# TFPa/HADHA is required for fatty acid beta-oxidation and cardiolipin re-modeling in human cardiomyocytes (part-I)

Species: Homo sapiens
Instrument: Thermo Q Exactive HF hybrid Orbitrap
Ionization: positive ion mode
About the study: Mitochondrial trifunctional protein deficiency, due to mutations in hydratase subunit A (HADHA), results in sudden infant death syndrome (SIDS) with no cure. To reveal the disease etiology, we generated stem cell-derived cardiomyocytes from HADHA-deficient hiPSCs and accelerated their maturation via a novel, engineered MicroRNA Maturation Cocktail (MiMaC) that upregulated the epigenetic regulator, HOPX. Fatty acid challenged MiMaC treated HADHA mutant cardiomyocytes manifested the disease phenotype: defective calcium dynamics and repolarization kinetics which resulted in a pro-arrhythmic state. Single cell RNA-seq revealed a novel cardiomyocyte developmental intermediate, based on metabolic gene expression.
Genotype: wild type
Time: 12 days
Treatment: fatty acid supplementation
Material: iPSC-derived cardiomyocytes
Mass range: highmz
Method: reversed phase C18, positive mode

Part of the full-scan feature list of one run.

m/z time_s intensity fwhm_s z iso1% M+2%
1629.5668 676 1.3e5 3 1 116 74
1681.5974 676 1.2e5 4 1 122 75
1832.6273 676 6.3e4 5 1 121 -
1712.5677 676 2.3e5 4 1 112 69
1232.0411 676 1.0e5 5 1 93 46
1258.0575 676 5.3e4 5 1 85 -
1707.6144 676 4.7e4 3 1 101 61
1834.6342 677 5.0e4 4 1 49 -
1302.0832 687 9.8e4 5 1 89 46
1276.0675 687 8.6e4 5 1 94 42
1878.6685 687 7.9e4 4 1 134 93
1721.4696 687 7.4e4 3 1 126 -
1834.6453 687 5.8e4 3 1 119 79
1782.6115 687 5.5e4 5 1 107 69
1328.0991 687 4.5e4 5 1 99 54
1720.4679 687 4.3e4 3 - - -
1774.6063 687 4.2e5 3 1 121 78
1826.6372 687 3.4e5 4 1 125 86
1852.6526 687 1.9e5 4 1 127 84
1748.5912 687 1.6e5 3 - - -
1750.5978 687 1.2e5 3 - - -
1795.6676 687 1.2e5 3 1 131 -
1822.6868 687 1.1e5 3 1 61 -
1808.6280 687 7.4e4 4 1 123 82
1847.6978 687 4.4e4 3 1 142 -
1772.6672 687 3.7e4 3 - - -
1749.5943 688 2.1e5 3 - - -
1797.6748 688 9.7e4 3 1 43 15
1821.6831 688 8.4e4 3 - - -
1743.6358 688 4.7e4 3 1 118 67
1849.7065 688 4.5e4 3 1 36 10
1769.6514 689 1.1e5 3 1 128 74
1751.6010 689 5.1e4 3 - - -
1592.4534 689 3.7e5 3 1 117 67
1618.4691 689 3.7e5 3 1 116 68
1644.4841 689 1.2e5 4 1 118 76
1757.6004 689 4.7e4 3 1 65 -
1905.6877 689 4.0e4 4 - - -
1756.5955 690 4.3e4 3 - - -
1574.4419 693 7.3e4 4 1 105 -
1548.4228 693 7.7e4 3 1 115 -
1499.2890 694 8.2e4 2 - - -
1494.2688 694 4.1e5 2 1 106 79
1521.2909 694 8.1e4 2 1 90 -
1421.3552 694 6.9e4 1 - - -
1505.3007 694 1.6e5 1 1 51 -
1438.1063 694 1.1e5 1 - - -
1442.3291 694 9.3e4 3 - - -
1556.2456 694 6.7e4 2 1 72 -
1877.7036 694 9.2e4 1 - - -
1455.2895 695 9.5e4 3 - - -
1447.3640 695 1.7e5 1 - - -
1416.6045 695 1.6e5 2 - - -
1417.6015 695 1.8e5 2 - - -
1446.3373 695 1.4e5 2 - - -
1878.6941 695 1.8e5 1 - - -
1436.1433 695 1.6e5 4 - - -
1458.3778 695 1.4e5 4 - - -
1430.3698 695 1.4e5 3 - - -
1432.0340 696 2.3e5 2 2 277 -
1433.0965 696 1.6e5 3 - - -
1787.1306 696 1.1e5 4 1 96 -
1879.7111 696 1.1e5 1 - - -
1433.1951 696 3.5e5 3 - - -
1457.3713 696 1.4e5 3 - - -
1432.0925 697 3.3e5 5 - - -
1420.3402 697 1.1e5 3 - - -
1432.6341 698 2.8e5 2 1 64 -
1547.4939 698 2.4e5 3 - - -
1571.5022 698 2.4e5 2 - - -
1367.5225 698 1.2e5 2 - - -
1788.1489 698 1.2e5 1 - - -
1787.6349 698 1.2e5 2 - - -
1442.3290 698 1.0e5 3 - - -
1368.4558 698 1.3e5 1 - - -
1573.5087 698 1.2e5 2 - - -
1432.1926 698 4.3e5 1 - - -
1430.3740 698 1.1e5 2 - - -
1499.7843 698 1.0e5 1 - - -
1500.8516 699 1.2e5 1 - - -
1602.4687 699 6.5e4 2 - - -
1545.4804 699 3.7e5 4 1 97 -
1436.1023 699 2.4e5 6 - - -
1572.5050 699 1.9e5 3 - - -
1504.3001 699 1.6e5 2 - - -
1795.4883 699 1.3e5 2 1 142 -
1691.5809 699 1.0e5 1 - - -
1604.4720 699 4.0e4 3 - - -
1406.3470 699 4.1e5 2 1 29 -
1452.2899 699 3.4e5 7 1 121 78
1405.3409 699 2.9e5 2 - - -
1410.3020 699 1.2e5 3 - - -
1459.3859 699 1.1e5 5 - - -
1521.2915 699 1.0e5 2 1 84 -
1556.2437 699 4.3e4 1 - - -
1794.4905 699 3.9e4 1 - - -
1603.4810 700 6.7e4 2 - - -
1231.0560 700 4.5e4 1 - - -
1612.1955 700 3.8e4 2 1 116 -
1408.3511 700 4.1e4 1 - - -
1411.3014 701 1.2e5 3 1 84 20
1489.3522 701 3.8e4 3 - - -
1450.3316 704 2.1e5 4 1 115 -
1445.3759 704 8.8e4 4 1 107 62
1452.3444 706 1.2e5 5 - - -
1647.5068 706 3.9e4 5 - - -
1453.3531 706 5.3e4 4 - - -
1441.3468 707 8.4e4 4 1 37 -
1869.5104 708 4.4e4 3 1 141 -
1621.4898 708 3.8e4 4 1 103 62
1243.0398 709 4.1e4 3 1 84 37
1247.9946 709 3.8e4 3 1 88 50
1465.2203 709 4.3e4 3 1 96 50
1491.2387 710 4.2e4 3 1 112 65
1212.9928 712 1.8e5 3 1 93 44
1217.9478 712 1.5e5 3 1 86 38
1487.2085 712 5.9e4 2 1 105 62
1513.2243 712 5.0e4 3 1 110 68
1243.9629 714 4.2e4 3 1 98 45
1239.0084 714 7.4e4 3 1 96 49
1464.3472 715 8.0e4 3 1 121 -
1492.3803 715 2.1e5 2 - - -
1606.5067 715 7.7e4 2 1 110 65
1493.3839 715 2.4e5 2 1 57 22
1487.4255 715 1.0e5 2 1 115 68
1288.0248 716 3.4e5 3 1 94 43
1461.4077 716 6.9e4 2 1 97 53
1353.1417 716 4.0e4 2 1 105 56
1466.3622 716 1.6e5 2 1 96 51
1440.3467 717 5.8e4 3 1 90 52
1539.2397 718 5.5e4 5 1 109 71
1493.2473 718 3.8e4 2 - - -
1489.2237 719 2.5e5 2 1 113 64
1463.2081 719 2.4e5 2 1 102 53
1515.2393 719 1.4e5 2 1 110 68
1468.1616 719 8.6e4 2 1 106 55
1494.1745 719 8.3e4 2 1 112 65
1520.1891 719 4.2e4 2 1 137 86
1533.2867 719 3.9e4 2 1 123 64
1244.0339 719 5.8e4 2 - - -
1241.0242 719 4.0e5 2 1 92 44
1245.9773 719 1.6e5 2 1 101 45
1311.1021 719 1.1e5 2 1 107 52
1325.1175 719 4.2e4 2 1 90 44
1542.2606 720 4.1e4 3 1 60 25
1224.9291 723 5.4e4 8 1 88 -
1247.0885 723 4.1e4 2 1 90 -
1264.0278 723 2.0e5 2 1 119 69
1308.0641 723 1.5e5 2 1 122 73
1337.1177 723 1.0e5 2 1 100 42
1323.0866 723 9.4e4 2 1 79 41
1301.9820 723 5.6e4 2 1 101 47
1221.0735 723 4.5e4 2 1 69 -
1322.0798 723 4.2e4 2 - - -
1517.2521 723 1.2e5 2 1 105 58
1201.0840 723 7.6e4 2 1 54 38
1522.1956 723 4.4e4 2 1 101 48
1491.2374 724 1.2e5 2 1 93 50
1415.3067 724 5.4e4 2 1 103 68
1249.1040 724 4.4e4 6 - - -
1233.1692 724 3.8e4 3 1 87 40
1223.0902 725 6.4e4 5 1 95 -
1250.1117 727 4.3e4 5 - - -
1261.1765 728 1.6e5 2 1 96 -
1251.1207 728 7.6e4 3 1 82 -
1277.1712 728 5.0e4 2 1 106 57
1225.1053 729 1.2e5 3 1 87 -
1284.1159 729 8.1e4 2 1 96 53
1333.2689 729 7.1e4 2 1 106 53
1415.2177 729 6.9e4 1 1 95 55
1384.0599 729 6.5e4 2 1 84 95
1444.0188 729 6.4e4 2 1 73 63
1442.0185 729 4.6e4 1 1 88 -
1319.2543 729 3.8e4 2 1 99 46
1326.1016 729 2.0e5 2 1 94 78
1234.1464 729 4.7e4 2 1 45 17
1246.1619 729 1.6e5 2 1 101 56
1347.2871 729 6.5e4 2 1 100 45
1290.1962 729 5.3e4 2 1 119 -
1349.1272 729 4.5e4 2 1 92 42
1205.1398 730 1.8e5 2 1 78 43
1275.2125 730 5.6e4 2 1 91 33
1201.1039 730 7.8e4 2 1 89 39
1245.1589 730 4.4e4 2 - - -
1219.1536 731 1.9e5 3 1 90 -
1227.1192 731 8.8e4 4 1 78 -
1253.1364 731 8.0e4 3 1 82 -
1289.2315 731 5.1e4 3 1 84 -
1335.1910 732 5.1e4 1 - - -
1233.1676 732 3.0e5 3 1 87 54
1345.2281 732 2.4e5 1 1 94 58
1221.1613 732 9.3e4 4 - - -
1422.1853 732 9.2e4 2 1 54 -
1303.2460 732 8.1e4 1 1 85 42
1479.1417 732 6.4e4 2 1 124 -
1499.4091 732 3.8e4 2 1 128 -
1545.4456 732 3.7e4 1 - - -
1538.1019 732 3.6e4 2 - - -
1314.2240 733 4.3e5 2 1 93 49
1512.0795 733 1.7e5 2 1 77 66
1402.3301 733 1.7e5 2 1 65 24
1352.1763 733 1.5e5 2 1 98 55
1415.3416 733 1.5e5 2 1 105 62
1359.2703 733 1.3e5 2 1 78 43
1510.0775 733 1.1e5 2 1 98 -
1387.3132 733 8.3e4 2 - - -
1358.2622 733 8.0e4 2 - - -
1332.0100 733 5.4e4 2 1 53 -
1483.2758 733 5.3e4 1 1 102 74
1389.3177 733 5.2e4 2 1 44 -
1392.1786 733 5.0e4 2 1 44 -
1568.0355 733 4.9e4 2 - - -
1405.1960 733 4.3e4 2 1 43 -
1332.4959 733 4.2e4 2 1 56 -
1312.2191 733 4.2e4 2 1 84 -
1537.4144 733 4.7e4 1 2 114 -
1452.1212 733 1.5e5 2 1 113 -
1421.1789 733 1.0e5 2 - - -
1570.0367 733 7.4e4 2 1 78 82
1204.1218 733 6.7e4 2 - - -
1332.1017 733 6.6e4 2 3 214 -
1373.2890 733 6.2e4 3 1 110 -
1333.1034 733 4.7e4 2 3 167 -
1537.0948 733 4.1e4 2 - - -
1538.4203 733 3.8e4 2 2 98 -
1229.1364 734 6.7e4 3 1 80 -
1569.0412 734 4.2e4 2 - - -
1516.0730 734 4.0e4 2 1 38 -
1536.9232 734 3.8e4 2 - - -
1388.3162 734 9.0e4 2 - - -
1539.0925 734 3.8e4 2 - - -
1247.1832 734 3.0e5 2 1 87 44
1203.1150 734 6.6e4 2 - - -
1255.1478 734 6.2e4 2 1 84 33
1339.0121 734 5.2e4 9 1 112 89
1407.0953 734 3.7e4 2 - - -
1389.1781 734 1.2e5 10 - - -
1391.1819 734 9.0e4 12 - - -
1318.2641 734 6.8e4 2 1 49 18
1505.2676 734 5.2e4 10 - - -
1277.0946 734 4.6e4 9 - - -
1261.1986 734 1.7e5 3 1 95 -
1305.1931 735 3.9e4 2 - - -
1397.2989 735 2.8e5 2 1 114 -
1306.1995 735 4.8e4 2 1 47 -
1413.2933 736 1.1e5 2 1 117 71
1796.9840 736 3.6e4 1 1 82 41
1345.2909 736 5.1e4 2 1 100 53
1461.2165 736 4.8e4 8 - - -
1796.4896 736 3.9e4 1 1 95 -
1636.1054 736 3.8e4 1 1 114 -
1382.2868 736 2.8e5 1 1 121 63
1275.2133 736 2.5e5 2 1 94 37
1420.2407 736 1.3e5 1 1 98 61
1520.1831 736 1.2e5 1 1 131 -
1483.4077 736 1.1e5 2 1 114 58
1427.3286 736 1.0e5 1 1 64 -
1399.1111 736 1.0e5 1 1 109 -
1399.5165 736 9.6e4 2 1 103 -
1471.3981 736 9.1e4 2 1 36 32
1489.2466 736 8.7e4 2 1 96 43
1578.1421 736 7.8e4 2 1 128 -
1426.3241 736 6.2e4 2 - - -
1503.2638 736 5.4e4 10 1 116 -
1455.3723 736 5.4e4 2 1 108 -
1441.3551 736 4.6e4 2 1 134 77
1392.1828 736 4.2e4 9 - - -
1547.2037 736 3.9e4 1 1 121 97
1696.0654 736 3.8e4 2 1 96 104
1329.2340 737 2.0e5 1 1 103 -
1390.1809 737 1.2e5 10 - - -
1275.0908 737 8.0e4 9 1 106 -
1348.1334 737 7.6e4 2 - - -
1347.1307 737 5.5e4 6 - - -
1412.2199 737 4.6e4 7 - - -
1946.0263 737 4.0e4 1 - - -
1289.2291 737 2.3e5 2 1 90 33
1359.3149 737 5.6e4 1 1 94 44
1572.3416 737 3.7e4 2 1 79 40
1303.2464 738 1.3e5 2 1 95 40
1465.3605 738 6.8e4 2 1 123 -
1373.2547 739 1.0e5 2 1 106 56
1227.0632 739 3.9e4 2 1 90 36
1472.3208 739 2.1e5 2 1 129 68
1530.2892 739 8.4e4 2 1 131 -
1317.2621 739 1.3e5 2 1 91 -
1450.3500 739 4.6e4 2 1 109 65
1397.2977 739 1.0e5 2 1 104 -
1219.1521 739 7.2e4 2 1 87 38
1319.2695 739 5.7e4 2 - - -
1345.2250 739 4.6e4 2 1 101 51
1331.2772 740 9.9e4 2 1 97 51
1328.1143 741 1.1e5 2 1 99 45
1345.2958 741 8.5e4 2 1 95 44
1440.2398 741 7.2e4 2 1 95 45
1225.8363 741 4.3e4 2 1 75 53
1411.2133 741 4.0e4 9 - - -
1441.3269 741 5.0e4 2 1 117 67
1359.3100 742 5.4e4 2 1 91 42
1260.0901 743 8.0e4 2 1 81 41
1373.3259 743 4.0e4 2 1 105 59
1603.5036 744 7.4e4 2 1 119 72
1373.2120 745 4.6e4 3 - - -
1374.2153 746 5.2e4 2 1 51 18
1617.4826 748 3.8e4 2 1 128 -
1527.4335 749 4.7e4 2 1 122 -
1593.4830 749 6.3e4 2 1 127 -
1595.4966 752 1.0e5 2 1 122 75
1569.4823 752 6.3e4 2 1 126 76
1663.5598 753 5.6e4 2 - - -
1664.5637 754 6.8e4 2 1 61 -
1598.5163 754 4.4e4 2 1 68 22
1501.3467 755 1.2e5 2 1 113 67
1506.3010 755 4.5e4 2 1 110 64
